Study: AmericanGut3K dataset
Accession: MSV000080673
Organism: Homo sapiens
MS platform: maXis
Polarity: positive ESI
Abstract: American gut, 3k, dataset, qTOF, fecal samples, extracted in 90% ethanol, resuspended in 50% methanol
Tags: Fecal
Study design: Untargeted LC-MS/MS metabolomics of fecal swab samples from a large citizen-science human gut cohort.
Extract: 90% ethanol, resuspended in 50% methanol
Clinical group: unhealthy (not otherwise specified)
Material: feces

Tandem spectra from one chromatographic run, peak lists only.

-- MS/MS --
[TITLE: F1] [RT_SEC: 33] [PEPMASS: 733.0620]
#mz|norm. int.
116.9832|150
169.0091|139
287.9545|150
296.9135|127
376.7556|156
377.0179|416
398.0083|139
412.9247|185
456.9091|144
459.9893|156
492.0159|185
496.8962|173
531.9567|260
565.4720|277
622.0247|999
642.0046|144
644.0114|433
672.1053|150

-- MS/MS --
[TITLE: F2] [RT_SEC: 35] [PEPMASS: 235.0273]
#mz|norm. int.
124.9896|70
130.9718|50
137.0085|53
145.0188|65
146.9937|68
163.0284|325
177.0040|43
178.0555|90
181.0268|53
189.0428|268
202.0905|45
207.0186|50
207.0537|999
208.0582|48
209.0393|60
212.1352|100
225.0155|45
225.0649|165

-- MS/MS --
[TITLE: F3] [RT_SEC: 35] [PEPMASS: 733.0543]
#mz|norm. int.
131.0008|192
131.9555|254
167.0238|438
243.0647|269
267.9306|353
345.0175|184
364.0267|215
377.0203|830
383.7495|261
403.9260|238
491.4762|184
503.7828|192
504.4641|292
522.0294|215
539.9948|200
584.9388|238
622.0361|999
644.0147|323

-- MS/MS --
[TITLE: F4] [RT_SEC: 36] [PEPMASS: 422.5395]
#mz|norm. int.
100.9903|385
137.0132|657
149.0121|942
167.0203|757
189.1351|500
197.9982|428
227.1982|628
249.0540|400
284.9226|542
290.9189|542
329.0350|342
331.0463|799
358.0051|442
377.0161|999
393.9686|371
400.9185|414
408.3555|414
411.8971|357

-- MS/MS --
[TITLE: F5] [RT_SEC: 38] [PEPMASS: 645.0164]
#mz|norm. int.
207.0765|89
252.0314|331
358.1924|110
368.9037|142
403.0303|126
430.1338|131
450.8655|131
460.3779|131
471.9018|126
498.6686|89
518.0109|116
586.8796|137
611.0246|116
622.0314|121
639.0532|137
645.0139|999

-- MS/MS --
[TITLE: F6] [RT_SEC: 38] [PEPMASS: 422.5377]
#mz|norm. int.
131.0002|999
149.0115|392
151.0103|321
167.0220|446
226.9844|303
260.9621|553
288.0709|482
290.9249|375
307.9599|285
309.9017|410
313.2043|874
329.9592|518
367.0425|428
376.7476|428
377.0257|518
385.1827|410
385.9379|410
397.0235|624

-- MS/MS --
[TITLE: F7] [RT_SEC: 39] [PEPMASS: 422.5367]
#mz|norm. int.
131.0009|538
149.0017|903
167.0229|999
176.9548|538
219.0591|480
227.9268|480
254.9307|500
266.9308|423
280.9252|519
285.9629|423
296.9798|557
308.9395|423
309.9508|423
328.3790|711
331.3125|461
349.0280|461
355.1970|653
401.1863|461

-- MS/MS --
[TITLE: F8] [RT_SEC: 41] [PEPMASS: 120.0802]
#mz|norm. int.
96.9957|124
103.0519|132
120.0785|999

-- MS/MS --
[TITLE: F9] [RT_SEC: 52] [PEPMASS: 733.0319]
#mz|norm. int.
115.0352|209
149.0100|269
167.0216|180
234.9672|81
331.9591|81
348.0120|81
372.9085|84
375.0307|96
377.0146|299
385.9642|90
538.0071|126
602.0165|84
621.4709|120
621.9377|144
622.0294|999
623.0355|99
641.0024|90
644.0273|260

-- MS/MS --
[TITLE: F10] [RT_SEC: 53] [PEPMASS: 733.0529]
#mz|norm. int.
131.0016|256
167.0264|116
210.0529|111
243.9401|107
270.0021|116
376.3964|145
377.0299|260
378.8854|132
386.0163|281
422.5028|124
441.0806|116
449.9880|116
475.9867|124
539.0149|157
602.0279|285
622.0272|999
640.9781|111
644.0131|603

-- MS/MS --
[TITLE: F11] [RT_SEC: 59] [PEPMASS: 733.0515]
#mz|norm. int.
149.0126|182
331.9569|144
334.8358|131
379.9542|131
386.0195|267
395.9650|199
397.0341|144
406.0390|148
484.9187|140
540.0070|343
547.7618|144
558.2255|190
572.9782|135
591.0242|135
602.0075|199
622.0289|999
627.8106|127
644.0137|610

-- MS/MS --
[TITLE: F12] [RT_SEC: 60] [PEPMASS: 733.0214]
#mz|norm. int.
113.1057|115
131.0017|326
153.0155|115
285.9582|137
314.0402|107
376.4164|130
377.0157|918
381.0258|100
384.9888|100
395.9746|100
432.8567|100
518.8885|100
582.0305|174
602.0314|192
622.0295|999
623.0406|215
637.3303|126
644.0071|496

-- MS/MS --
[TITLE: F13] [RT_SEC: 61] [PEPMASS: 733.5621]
#mz|norm. int.
149.0104|174
187.9734|210
265.9830|195
280.0550|142
298.9826|152
334.1224|147
352.8890|152
381.0722|142
386.0310|226
451.4682|158
469.8163|158
473.9552|289
475.9809|152
536.8375|152
621.9834|179
622.0372|999
640.9978|436
644.0140|605

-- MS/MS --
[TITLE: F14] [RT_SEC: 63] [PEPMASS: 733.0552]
#mz|norm. int.
131.0043|208
134.9996|138
149.0159|350
300.9968|147
311.9489|125
376.7859|173
377.0204|372
384.9110|134
397.4063|160
398.2921|143
415.9103|130
430.9468|147
540.0103|203
621.7217|160
621.9737|208
622.0283|999
644.0058|774
677.9790|160

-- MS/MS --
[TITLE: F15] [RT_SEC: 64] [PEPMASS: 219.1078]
#mz|norm. int.
90.0562|271
131.0023|215
149.0037|299
159.0076|159
191.0130|187
202.1038|243
214.9688|205
217.0547|374
217.1013|999
219.1105|775

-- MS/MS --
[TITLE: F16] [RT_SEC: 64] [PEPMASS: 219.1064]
#mz|norm. int.
99.0455|148
126.0428|182
131.0001|148
191.0583|136
195.9951|159
217.1082|999

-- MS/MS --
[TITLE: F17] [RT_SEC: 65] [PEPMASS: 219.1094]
#mz|norm. int.
74.9727|235
116.9471|193
141.0868|164
149.0138|321
154.9426|157
177.0178|400
217.1032|999
219.1061|571

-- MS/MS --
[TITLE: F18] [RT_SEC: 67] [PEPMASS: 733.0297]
#mz|norm. int.
131.0025|615
134.9944|137
149.0102|305
161.0032|137
172.9155|137
341.4102|200
375.7119|189
377.0130|405
388.4665|195
415.9662|168
423.0411|147
445.3829|184
492.7684|168
600.8412|137
622.0265|610
624.0375|147
644.0152|999
645.0161|168

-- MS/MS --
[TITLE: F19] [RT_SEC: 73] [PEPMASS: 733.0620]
#mz|norm. int.
149.0121|322
243.9384|125
331.2307|130
336.9430|143
348.0223|179
377.0158|363
405.4278|130
457.9685|121
461.6573|139
477.9975|143
540.9987|125
542.0095|125
599.8019|148
602.0225|197
622.0273|999
643.9670|125
644.0054|533
644.0634|139

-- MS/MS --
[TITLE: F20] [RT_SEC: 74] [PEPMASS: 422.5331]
#mz|norm. int.
115.1140|252
132.0014|242
151.0089|212
195.0259|272
217.0388|232
248.8632|212
292.9205|242
298.0131|293
301.0420|212
306.9944|202
329.9451|363
337.1199|232
347.2976|434
373.9666|252
377.0183|999
378.9428|434
386.0249|303
393.9633|232

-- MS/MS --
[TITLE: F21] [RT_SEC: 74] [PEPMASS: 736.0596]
#mz|norm. int.
115.0363|331
131.0007|278
218.9539|214
222.9675|171
223.0596|171
247.9304|160
352.3781|139
377.0110|491
397.0331|267
425.0416|182
521.9931|235
540.0093|139
561.8521|171
622.0264|422
623.0378|144
630.0651|139
644.0188|999
650.0019|176

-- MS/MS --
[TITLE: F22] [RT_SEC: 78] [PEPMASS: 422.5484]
#mz|norm. int.
130.9967|348
134.9566|469
167.0232|999
168.1233|454
176.9950|545
185.9568|545
222.9660|394
223.0458|318
227.2009|439
247.9382|605
294.9596|348
355.1816|318
355.9419|363
364.8513|363
374.7447|363
376.4011|348
377.0187|711
386.0225|757

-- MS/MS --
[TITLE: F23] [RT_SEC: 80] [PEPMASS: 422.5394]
#mz|norm. int.
130.9990|877
149.0091|999
223.0173|266
242.9344|444
259.9504|300
263.9525|266
272.9984|411
274.9349|244
279.0193|344
301.2104|355
308.9411|289
314.9006|266
331.2169|255
331.9517|289
375.0099|233
377.0151|588
390.7987|333
407.9439|333

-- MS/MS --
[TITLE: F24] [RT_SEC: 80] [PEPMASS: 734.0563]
#mz|norm. int.
131.0017|584
149.0092|370
208.9606|107
247.9332|125
255.8306|308
285.9548|125
373.9738|192
377.0213|406
377.7305|138
415.9761|236
455.9926|134
541.9890|134
602.0195|401
622.0300|999
623.8521|170
643.9418|143
644.0041|606
645.0059|120

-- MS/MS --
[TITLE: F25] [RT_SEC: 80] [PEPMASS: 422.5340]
#mz|norm. int.
130.9991|353
149.0142|999
149.0489|317
159.0004|270
167.0340|388
168.0230|282
171.1351|364
281.0653|259
287.9470|317
300.8868|259
309.9411|282
318.8274|282
334.0319|282
348.9556|317
376.4572|470
377.0178|694
385.4727|423
386.0219|400

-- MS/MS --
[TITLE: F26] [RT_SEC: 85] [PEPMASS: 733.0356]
#mz|norm. int.
131.0011|242
132.0850|134
149.0128|427
167.0216|175
365.8469|155
377.0141|520
385.3763|185
386.0231|355
397.0306|155
400.4722|139
427.0400|185
537.8387|211
602.0312|293
622.0205|716
643.9238|149
644.0119|999
645.0240|237
661.6837|134

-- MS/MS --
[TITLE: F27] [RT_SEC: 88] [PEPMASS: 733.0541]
#mz|norm. int.
113.1054|137
131.0027|372
149.0101|358
151.0091|142
167.0231|230
248.9006|176
292.3217|215
377.0168|490
377.2696|147
462.9250|142
477.9982|147
540.0091|147
542.0161|201
602.0383|196
622.0300|999
623.0309|264
641.4442|152
644.0085|641

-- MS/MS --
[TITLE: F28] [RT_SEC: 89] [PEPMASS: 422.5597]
#mz|norm. int.
85.1013|216
99.0793|191
130.9992|183
148.0525|250
168.0284|450
174.2149|200
221.9380|166
222.8791|183
259.9158|300
272.0017|266
287.9437|166
328.1492|191
328.9584|191
354.9324|191
362.9699|225
368.2481|250
376.7448|200
377.0211|999

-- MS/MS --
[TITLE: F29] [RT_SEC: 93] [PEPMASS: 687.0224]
#mz|norm. int.
130.9994|557
243.9465|442
254.9271|538
289.9582|538
303.3186|596
329.0541|711
376.7177|442
377.0136|480
393.9798|442
495.0231|442
532.3787|557
541.0141|519
573.3682|538
599.8464|480
622.0359|999
623.0322|577
641.0154|596
647.8814|538

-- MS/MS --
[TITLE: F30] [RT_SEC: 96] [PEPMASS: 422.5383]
#mz|norm. int.
100.9909|351
125.9894|310
130.9985|283
149.0153|635
207.9873|324
244.8819|472
268.9295|364
289.9405|419
301.1683|310
329.9523|243
331.9624|297
334.1580|297
351.8589|419
354.9690|405
376.6957|432
377.0208|999
378.0189|486
379.9417|459

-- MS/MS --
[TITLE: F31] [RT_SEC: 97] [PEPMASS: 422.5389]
#mz|norm. int.
84.9456|509
131.0031|999
149.0140|960
166.9911|529
208.9653|588
215.0542|548
221.0317|568
298.8279|685
321.9825|470
324.8946|627
327.9576|450
332.9945|548
340.0525|490
353.8689|744
361.9729|431
367.1703|470
377.0198|783
380.9007|529

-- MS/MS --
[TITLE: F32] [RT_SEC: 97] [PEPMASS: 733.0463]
#mz|norm. int.
112.9883|151
131.0010|502
149.0115|397
271.9374|181
337.0034|176
377.0236|211
379.0183|151
386.0059|326
540.0042|336
559.2030|151
562.0103|151
602.0236|321
622.0275|999
623.0197|161
624.0224|186
641.0109|156
644.0127|191
644.9932|181

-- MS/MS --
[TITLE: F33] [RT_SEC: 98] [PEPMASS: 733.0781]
#mz|norm. int.
113.1075|216
149.0141|295
153.0003|216
167.0217|568
272.9394|201
309.9534|251
358.8389|201
376.7095|288
376.7562|216
382.2428|230
393.9635|201
397.0410|259
540.0137|244
602.0071|280
617.5178|216
620.7432|216
622.0291|999
644.0053|841

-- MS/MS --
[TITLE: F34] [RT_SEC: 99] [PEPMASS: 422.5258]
#mz|norm. int.
121.0337|657
129.0506|868
130.9984|657
149.0093|999
151.0023|683
176.9554|631
190.0531|710
253.0749|868
256.9243|762
267.9443|894
291.9360|683
295.0638|789
354.9329|683
369.8207|894
378.6918|736
379.0117|973
381.1429|605
415.9930|789

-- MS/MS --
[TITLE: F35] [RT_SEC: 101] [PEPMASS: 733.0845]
#mz|norm. int.
131.0015|328
149.0130|245
167.0234|124
223.0340|149
311.7010|141
331.9570|137
366.7615|199
377.0121|498
386.0274|245
413.9902|153
446.9118|170
602.0163|332
622.0242|999
623.0280|187
625.0006|124
634.3157|170
644.0178|332
645.0175|124

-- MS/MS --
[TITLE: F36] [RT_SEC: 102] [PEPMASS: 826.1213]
#mz|norm. int.
170.0582|77
188.0751|96
204.9718|77
205.0999|230
328.8003|77
393.9673|175
413.2558|80
413.9463|80
487.9275|73
540.0079|175
594.3243|89
621.9626|105
622.0273|999
624.0452|128
644.0143|150
690.1356|96
725.9938|83
753.0189|86

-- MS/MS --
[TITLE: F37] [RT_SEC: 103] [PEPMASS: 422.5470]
#mz|norm. int.
131.0055|386
149.0123|952
175.1318|236
186.0127|283
243.9472|254
250.9289|236
303.8396|368
337.9997|245
348.8554|254
377.0197|999
377.2558|254
382.0759|302
384.0158|302
386.0208|594
399.7726|245
399.9765|254
401.9172|302
420.8511|292

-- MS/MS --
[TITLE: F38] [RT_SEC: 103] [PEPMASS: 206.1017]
#mz|norm. int.
143.0735|76
144.0459|48
144.0802|121
146.0604|254
147.0636|71
159.0932|163
170.0643|60
188.0715|999
189.0761|122

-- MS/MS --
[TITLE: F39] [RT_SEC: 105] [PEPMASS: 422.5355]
#mz|norm. int.
120.9762|473
131.0015|589
134.9936|312
149.0097|865
167.0277|330
229.9198|268
241.0809|259
329.9669|187
331.2140|187
332.9331|187
342.0703|321
343.9065|205
373.9673|259
376.7396|294
377.0130|999
386.0152|250
393.9653|196
400.8675|277

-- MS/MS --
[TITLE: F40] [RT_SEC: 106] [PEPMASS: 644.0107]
#mz|norm. int.
210.9315|25
250.1540|38
262.9134|29
373.9616|26
451.1834|37
453.9974|46
482.8472|38
505.5247|37
507.2813|43
552.9596|36
575.4968|27
602.0228|44
603.0287|25
603.0518|26
613.9981|26
640.9960|146
641.5057|25
644.0103|999

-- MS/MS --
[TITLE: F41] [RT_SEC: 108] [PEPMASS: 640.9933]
#mz|norm. int.
125.0211|510
131.0043|680
191.0180|553
226.9704|425
368.8938|531
370.8771|659
385.7767|553
457.9899|510
474.3858|680
477.0316|744
494.9121|510
536.3797|744
544.3346|553
551.0507|680
560.0114|829
561.9856|999
622.0223|510
640.9921|659

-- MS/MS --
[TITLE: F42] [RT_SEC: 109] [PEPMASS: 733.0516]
#mz|norm. int.
131.0005|347
149.0131|304
167.0198|238
168.0258|133
376.7562|171
377.0201|404
378.0161|185
407.1516|143
449.9237|171
501.1142|157
508.2895|138
568.9039|157
569.9424|152
602.0267|276
622.0289|999
623.0267|143
641.0155|243
644.0147|514

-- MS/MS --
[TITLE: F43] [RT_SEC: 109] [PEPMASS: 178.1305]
#mz|norm. int.
91.0538|180
118.9720|187
119.0487|999
128.9482|132
130.9987|374
135.9220|180
140.0297|194
149.0115|985
153.9684|215
155.9731|132
158.9635|153
167.0234|180
169.0067|229

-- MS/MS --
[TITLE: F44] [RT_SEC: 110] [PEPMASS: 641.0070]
#mz|norm. int.
307.9264|375
312.9991|297
323.8866|328
330.9941|421
333.9377|375
386.9063|343
415.9666|343
433.3579|312
455.9851|265
518.0069|468
531.4817|281
567.7900|406
582.0199|281
583.2584|390
589.8703|328
602.0005|531
622.0215|343
641.0070|999

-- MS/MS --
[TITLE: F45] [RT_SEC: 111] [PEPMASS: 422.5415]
#mz|norm. int.
81.0342|492
127.9874|492
131.0025|522
140.9980|507
157.0674|537
167.0202|403
176.9790|373
222.0120|418
223.0527|343
227.2000|999
247.9340|477
267.9475|373
311.9391|388
358.9575|626
375.2309|403
377.2368|358
397.0335|820
403.0828|462

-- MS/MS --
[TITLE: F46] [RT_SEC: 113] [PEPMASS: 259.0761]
#mz|norm. int.
84.0453|542
86.0913|491
113.9603|288
117.0675|423
131.0038|423
132.0945|796
149.0086|441
167.0198|711
173.0056|711
202.9975|559
203.1258|491
212.9233|339
217.9594|271
223.0482|999
253.0202|322

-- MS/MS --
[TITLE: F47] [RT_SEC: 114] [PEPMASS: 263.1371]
#mz|norm. int.
86.0936|61
116.0318|56
136.9314|64
153.0078|107
216.0777|59
221.0322|56
238.9870|51
239.9817|48
261.0519|72
261.1300|999
263.1366|392

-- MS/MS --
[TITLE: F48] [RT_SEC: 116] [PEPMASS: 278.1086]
#mz|norm. int.
145.0648|66
149.0174|69
161.0986|78
161.1299|96
163.0263|199
195.0317|84
205.0377|75
206.0118|102
207.0556|69
218.0938|66
231.9385|66
233.0615|78
240.9763|87
245.1354|75
259.1172|168
275.1071|105
276.1133|999
278.1075|126

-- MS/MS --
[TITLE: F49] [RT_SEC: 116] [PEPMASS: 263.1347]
#mz|norm. int.
261.1307|999
263.1352|503

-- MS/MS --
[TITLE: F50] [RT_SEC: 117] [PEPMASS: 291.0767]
#mz|norm. int.
111.0555|76
177.0491|82
195.0486|130
213.0642|71
221.0690|122
231.0808|65
232.0847|65
236.0033|91
245.1476|93
247.0710|79
247.0999|82
250.9327|96
251.0761|133
264.9854|82
266.9044|65
266.9906|79
289.0882|999
291.0799|818

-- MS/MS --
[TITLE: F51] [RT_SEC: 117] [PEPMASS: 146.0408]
#mz|norm. int.
85.0505|284
92.9838|207
110.0334|207
113.0365|745
122.0199|246
125.0301|353
126.0462|983
128.0026|138
133.0347|392
135.0531|261
137.0119|146
142.0373|131
146.0393|999

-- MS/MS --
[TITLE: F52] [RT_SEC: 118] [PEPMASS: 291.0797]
#mz|norm. int.
83.0278|85
98.9755|74
146.0952|74
163.0261|63
174.0917|61
177.0485|149
195.0488|58
196.0643|80
200.0572|74
216.0810|85
219.0212|77
231.0861|69
233.0763|69
239.0777|63
249.0531|61
266.9102|80
289.0882|652
291.0821|999

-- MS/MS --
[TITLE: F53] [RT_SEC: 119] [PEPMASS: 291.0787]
#mz|norm. int.
100.9811|81
115.0053|68
127.0015|51
131.0784|61
151.0269|104
177.0424|51
188.9567|61
194.0708|81
195.0495|140
202.8875|58
215.8704|84
227.2045|71
231.0809|208
234.9635|58
247.0883|51
247.1050|74
256.9431|53
289.0876|999

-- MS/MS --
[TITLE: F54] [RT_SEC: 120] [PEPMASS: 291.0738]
#mz|norm. int.
128.0690|63
130.9954|86
145.0211|78
186.9330|60
190.9883|95
195.1361|83
207.0569|75
221.0692|143
228.2001|51
231.0816|301
247.0951|83
251.0767|63
256.8972|48
258.9692|113
271.1063|83
275.0550|81
289.0875|999
289.2192|72

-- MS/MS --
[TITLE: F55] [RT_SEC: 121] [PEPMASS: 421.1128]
#mz|norm. int.
81.0665|265
87.0393|205
131.0014|213
167.0201|341
174.9948|290
179.0184|273
191.9373|205
208.8730|230
215.8893|205
242.9489|230
246.9146|273
270.9001|265
303.9174|239
346.9244|213
386.0240|580
397.0234|205
406.8670|239
421.1172|999

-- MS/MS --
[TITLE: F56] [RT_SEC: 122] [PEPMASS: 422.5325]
#mz|norm. int.
134.9956|365
149.0093|999
167.0190|539
196.9150|365
216.1345|444
241.9441|476
254.9120|428
295.0859|571
306.9625|396
317.0899|428
343.9288|492
357.1572|460
374.2437|539
384.9905|381
386.0133|507
387.0224|492
395.9618|396
413.9721|634

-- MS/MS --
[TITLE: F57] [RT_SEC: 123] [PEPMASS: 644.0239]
#mz|norm. int.
173.9943|468
247.0941|422
273.0226|546
298.9223|437
343.8929|374
355.6815|359
423.1543|640
423.8762|515
476.9247|359
501.7192|390
509.9430|500
510.3066|437
518.0109|406
554.5603|655
601.5037|390
625.1020|374
640.9924|999
641.5039|749

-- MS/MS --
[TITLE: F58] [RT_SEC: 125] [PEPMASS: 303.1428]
#mz|norm. int.
102.0892|77
130.9980|71
163.1486|80
170.0735|66
189.9722|85
234.9843|66
260.9685|49
273.0768|58
281.9118|66
293.0001|52
303.1424|999

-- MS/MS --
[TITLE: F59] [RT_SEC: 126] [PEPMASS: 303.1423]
#mz|norm. int.
105.0683|44
130.9961|44
134.9995|55
227.1070|58
239.8852|68
242.0511|77
284.9839|46
289.9956|35
297.0239|46
301.0764|33
301.1204|51
303.1419|999

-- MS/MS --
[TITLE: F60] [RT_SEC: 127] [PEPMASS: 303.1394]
#mz|norm. int.
176.0265|75
193.0632|61
220.9993|82
225.1006|59
235.9948|54
237.0111|56
241.0279|71
245.1015|54
273.9929|47
285.0137|42
300.0979|42
303.1399|999

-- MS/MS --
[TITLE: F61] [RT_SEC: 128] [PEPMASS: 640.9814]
#mz|norm. int.
163.0588|413
311.0259|500
354.1543|434
392.8971|543
407.0604|478
419.0338|500
455.4872|565
479.1396|565
503.9142|630
532.3974|630
536.5580|695
545.9556|586
575.1277|673
587.5208|565
602.0157|999
603.0255|500
605.9312|434
622.0180|543

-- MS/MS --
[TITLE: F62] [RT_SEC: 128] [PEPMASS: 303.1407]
#mz|norm. int.
184.9469|48
212.0504|91
212.9793|65
217.0926|60
227.1789|45
229.0618|55
246.9521|58
254.0057|48
256.9541|91
259.1248|106
287.1087|58
297.0425|98
300.7843|55
301.1315|68
303.1432|999

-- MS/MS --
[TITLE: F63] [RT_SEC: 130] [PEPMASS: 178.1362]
#mz|norm. int.
105.8624|653
119.0501|706
131.0011|626
134.9892|320
137.0179|493
149.0114|479
155.9707|400
167.0220|999

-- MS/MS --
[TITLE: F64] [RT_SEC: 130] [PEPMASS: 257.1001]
#mz|norm. int.
88.0777|58
130.9983|87
142.1572|33
149.0139|42
150.9839|36
154.8853|72
167.0259|49
171.0216|80
185.0392|70
189.0196|45
191.0271|40
196.0911|33
217.9923|33
218.0810|58
223.0430|103
237.9106|33
239.1466|139
257.1021|999

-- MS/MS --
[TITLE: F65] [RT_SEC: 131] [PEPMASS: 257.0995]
#mz|norm. int.
105.0200|29
107.0807|29
122.0585|52
125.0959|23
140.0673|32
145.0991|22
147.0344|32
166.9765|25
173.0072|21
184.9866|47
194.8101|48
199.9617|32
203.0057|33
223.0447|64
232.9561|31
239.1577|41
240.1443|33
257.0990|999

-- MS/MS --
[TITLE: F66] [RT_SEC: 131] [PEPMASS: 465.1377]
#mz|norm. int.
163.1063|55
177.0482|64
192.8845|45
207.0541|43
218.1206|53
219.0511|45
224.8057|43
232.9179|43
233.0735|49
239.1532|56
256.1526|43
265.0569|55
305.1582|87
339.2047|55
365.4038|73
390.4682|62
463.1306|47
465.1387|999

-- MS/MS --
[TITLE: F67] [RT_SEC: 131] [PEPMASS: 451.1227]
#mz|norm. int.
131.0015|64
146.1652|53
151.0126|94
167.0280|76
213.0245|51
240.0932|84
248.0555|56
262.8647|58
263.1441|84
307.0115|76
327.1385|92
329.0910|51
333.1488|56
378.0222|92
396.9222|64
408.1366|58
413.2545|114
451.1199|999

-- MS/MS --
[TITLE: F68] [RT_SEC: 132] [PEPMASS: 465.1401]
#mz|norm. int.
131.0018|56
164.9571|50
195.0661|81
204.0974|75
221.0772|54
225.9815|58
230.0772|52
239.0952|93
280.8883|69
284.9588|50
305.1334|52
310.9991|60
347.1743|52
354.2182|69
423.0839|50
443.9180|75
462.2431|62
465.1348|999

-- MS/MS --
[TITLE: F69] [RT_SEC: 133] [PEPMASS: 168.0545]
#mz|norm. int.
85.9441|36
121.9848|39
124.0257|31
124.9883|38
125.9841|33
126.0450|100
133.0312|38
135.0499|100
139.0508|219
140.9742|28
145.0167|36
146.0467|115
148.0595|176
150.0559|30
162.0015|84
165.0079|33
168.0565|999

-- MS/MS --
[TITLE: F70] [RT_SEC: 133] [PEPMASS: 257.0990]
#mz|norm. int.
112.0257|115
130.9939|81
131.0463|57
145.0141|87
161.0663|81
168.0003|60
177.0357|63
184.9967|63
196.0932|87
208.0834|103
218.9038|97
223.0443|78
238.9175|48
257.0984|999

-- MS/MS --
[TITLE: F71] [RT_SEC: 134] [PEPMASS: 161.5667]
#mz|norm. int.
104.0310|58
109.0486|80
113.0363|224
117.0378|85
119.0028|68
122.0414|136
126.0433|929
133.0262|58
135.0509|202
137.0104|68
137.0662|71
137.9943|63
138.9931|78
139.0510|999
140.0485|105
145.0170|185
148.0556|448

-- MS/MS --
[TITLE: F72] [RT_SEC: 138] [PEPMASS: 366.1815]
#mz|norm. int.
133.0840|42
136.0715|44
150.9811|51
154.0879|53
195.0510|82
221.1088|46
251.0454|42
317.1032|51
322.1241|42
347.1672|999
348.1766|157
349.1675|64
356.0225|64
364.1713|60
366.1827|252

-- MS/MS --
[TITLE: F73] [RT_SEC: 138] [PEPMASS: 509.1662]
#mz|norm. int.
84.0886|35
133.0860|37
195.0628|65
211.9218|40
225.0097|50
243.1134|72
247.0910|38
284.9135|37
327.1949|67
349.1799|90
383.8465|42
392.0327|37
402.1963|43
422.1420|59
489.1644|70
504.0836|43
507.1847|53
509.1669|999

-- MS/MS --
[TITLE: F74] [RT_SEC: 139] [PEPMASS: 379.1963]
#mz|norm. int.
136.9538|55
139.0476|61
157.1014|80
179.1541|129
204.9327|107
251.1044|72
251.8804|61
279.0729|77
295.0876|58
300.0443|74
303.1420|88
303.9210|77
333.9557|61
342.0352|69
361.1454|523
377.1022|99
377.1405|608
379.1936|999
